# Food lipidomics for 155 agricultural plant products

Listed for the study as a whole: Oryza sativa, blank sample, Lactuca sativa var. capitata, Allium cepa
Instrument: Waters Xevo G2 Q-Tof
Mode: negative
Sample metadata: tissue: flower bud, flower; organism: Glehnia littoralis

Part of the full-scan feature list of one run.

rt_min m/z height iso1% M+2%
5.38 542.4599 4.2e3 - -
5.38 690.5854 2.5e3 38 31
5.38 717.6010 2.0e3 44 -
5.38 698.4865 1.8e3 - -
5.38 864.6552 1.1e3 - -
5.39 535.4769 1.8e3 40 -
5.40 862.6612 1.4e3 - -
5.40 889.6749 1.2e3 - -
5.41 672.4706 1.9e3 - -
5.41 322.7102 1.0e3 - -
5.42 872.6799 3.5e3 53 23
5.42 700.6046 2.3e3 38 -
5.42 796.5723 1.0e3 - -
5.43 702.5805 3.1e3 - -
5.43 731.6355 1.1e3 - -
5.43 682.6006 5.1e3 55 11
5.43 729.5988 2.4e3 - -
5.43 672.5697 2.0e3 52 -
5.43 775.6278 1.0e3 62 30
5.44 712.6116 3.7e3 53 -
5.44 796.5840 1.9e3 51 -
5.44 729.6056 2.5e3 73 -
5.45 704.5842 1.7e3 46 -
5.45 826.5845 2.0e3 52 -
5.45 666.6053 1.8e3 66 -
5.45 703.5865 1.7e3 - -
5.45 731.6239 1.5e3 - -
5.46 573.4545 6.2e3 39 -
5.46 561.4549 3.3e3 43 -
5.46 700.5033 1.6e3 - -
5.46 674.4912 9.7e2 - -
5.46 515.4482 6.5e3 30 -
5.48 870.6263 4.7e3 67 -
5.48 1000.7385 3.2e3 57 21
5.48 674.4795 9.7e2 - -
5.49 570.5286 6.7e3 51 12
5.49 699.4995 2.9e3 - -
5.50 616.5322 3.0e3 47 -
5.50 559.4745 4.3e3 39 -
5.51 783.5990 1.3e3 - -
5.54 798.6029 9.6e3 47 -
5.54 489.4323 7.8e3 33 -
5.55 937.5356 7.1e3 60 44
5.55 395.3891 5.6e3 22 -
5.55 1331.0567 1.9e3 55 -
5.59 531.4425 2.9e5 39 9
5.59 1063.8930 1.7e4 70 27
5.59 691.4261 9.4e3 46 18
5.59 594.4379 7.1e3 42 9
5.59 178.8415 5.0e3 - -
5.59 176.8430 2.9e3 - -
5.59 158.9752 2.7e3 - -
5.59 180.8396 2.6e3 - -
5.59 567.4187 2.5e3 35 42
5.59 1423.9749 2.5e3 106 -
5.59 615.4755 2.4e3 - -
5.59 629.4067 1.8e3 - -
5.59 599.4324 1.5e3 - -
5.61 557.4579 4.7e3 40 -
5.63 655.5109 2.4e3 49 46
5.63 684.6137 2.2e3 - -
5.63 714.6221 1.9e3 - -
5.63 701.6018 1.3e3 - -
5.63 637.5891 1.1e3 - -
5.64 665.5351 2.7e3 65 -
5.64 704.5976 2.5e3 44 -
5.64 731.6175 1.6e3 - -
5.64 685.6258 1.1e3 - -
5.65 696.4677 1.9e3 - -
5.65 872.6265 1.3e3 - -
5.65 668.6197 9.9e2 - -
5.66 881.6516 3.0e3 67 -
5.67 686.5863 1.4e3 58 48
5.67 713.6116 1.2e3 - -
5.69 716.5973 8.1e3 42 42
5.69 743.6160 5.8e3 44 18
5.69 680.6226 5.3e3 46 -
5.69 696.6171 4.2e3 47 -
5.70 726.6264 9.0e3 53 18
5.70 840.6034 2.5e3 68 46
5.70 977.7448 2.3e3 - -
5.73 886.6599 1.9e3 39 -
5.73 976.7370 3.5e3 - -
5.74 395.3895 3.6e3 40 -
5.74 797.6094 2.4e3 56 -
5.74 587.5033 1.7e3 - -
5.74 870.6304 1.2e3 - -
5.75 916.7136 1.7e3 50 22
5.75 698.4886 1.3e3 - -
5.77 1002.7597 1.2e3 52 24
5.77 814.6360 9.5e2 - -
5.77 423.4211 7.7e3 24 8
5.78 812.6189 6.9e3 58 16
5.78 870.6436 2.7e3 - -
5.80 869.6467 2.3e3 - -
5.81 503.4476 3.1e3 42 -
5.82 705.4420 1.6e3 48 -
5.83 881.6495 4.1e3 57 -
5.83 495.4779 2.6e3 35 -
5.83 608.4546 1.3e3 50 -
